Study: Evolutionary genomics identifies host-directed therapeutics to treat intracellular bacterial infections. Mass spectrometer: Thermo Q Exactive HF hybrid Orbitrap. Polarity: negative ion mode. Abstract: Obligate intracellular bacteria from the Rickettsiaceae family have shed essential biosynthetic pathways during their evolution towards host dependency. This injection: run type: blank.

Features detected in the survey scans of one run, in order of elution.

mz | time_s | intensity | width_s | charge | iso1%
241.0390 | 67 | 6.5e4 | 2 | - | -
465.3046 | 67 | 4.0e5 | 2 | 1 | 32
171.1026 | 67 | 2.0e5 | 3 | - | -
317.0330 | 67 | 1.3e5 | 3 | - | -
268.0684 | 67 | 7.3e4 | 2 | - | -
243.1965 | 67 | 6.4e4 | 5 | - | -
313.2385 | 67 | 1.4e5 | 3 | - | -
367.2161 | 67 | 1.3e5 | 2 | - | -
156.0494 | 67 | 1.2e5 | 2 | - | -
372.1667 | 67 | 1.0e5 | 3 | - | -
191.9284 | 67 | 7.6e4 | 11 | - | -
409.0958 | 67 | 6.5e4 | 2 | - | -
285.1344 | 67 | 5.8e4 | 3 | - | -
423.1643 | 67 | 5.4e4 | 3 | - | -
304.9934 | 67 | 5.2e4 | 2 | - | -
298.8073 | 67 | 5.1e4 | 15 | - | -
279.0074 | 67 | 5.1e4 | 15 | - | -
485.1959 | 68 | 2.4e5 | 2 | - | -
375.2422 | 68 | 2.0e5 | 2 | - | -
211.0976 | 68 | 1.2e5 | 3 | - | -
157.0870 | 68 | 9.0e4 | 8 | - | -
84.8168 | 68 | 8.6e4 | 2 | - | -
257.1032 | 68 | 6.7e4 | 3 | - | -
214.1812 | 68 | 6.6e4 | 2 | - | -
377.2390 | 68 | 6.4e4 | 2 | - | -
229.1445 | 68 | 5.5e5 | 2 | - | -
271.2280 | 68 | 2.6e5 | 2 | - | -
187.1339 | 68 | 2.5e5 | 3 | - | -
91.0201 | 68 | 1.8e5 | 4 | - | -
453.2586 | 68 | 1.7e5 | 2 | - | -
237.1167 | 68 | 1.2e5 | 2 | - | -
693.4738 | 68 | 9.1e4 | 2 | - | -
499.1309 | 68 | 8.7e4 | 2 | - | -
183.1026 | 68 | 6.2e4 | 4 | - | -
305.1609 | 68 | 5.2e4 | 2 | - | -
355.2491 | 68 | 5.1e4 | 2 | - | -
369.9801 | 69 | 1.0e5 | 2 | - | -
149.0244 | 69 | 5.4e4 | 6 | - | -
399.2757 | 69 | 4.7e4 | 2 | - | -
163.0401 | 69 | 2.0e5 | 3 | - | -
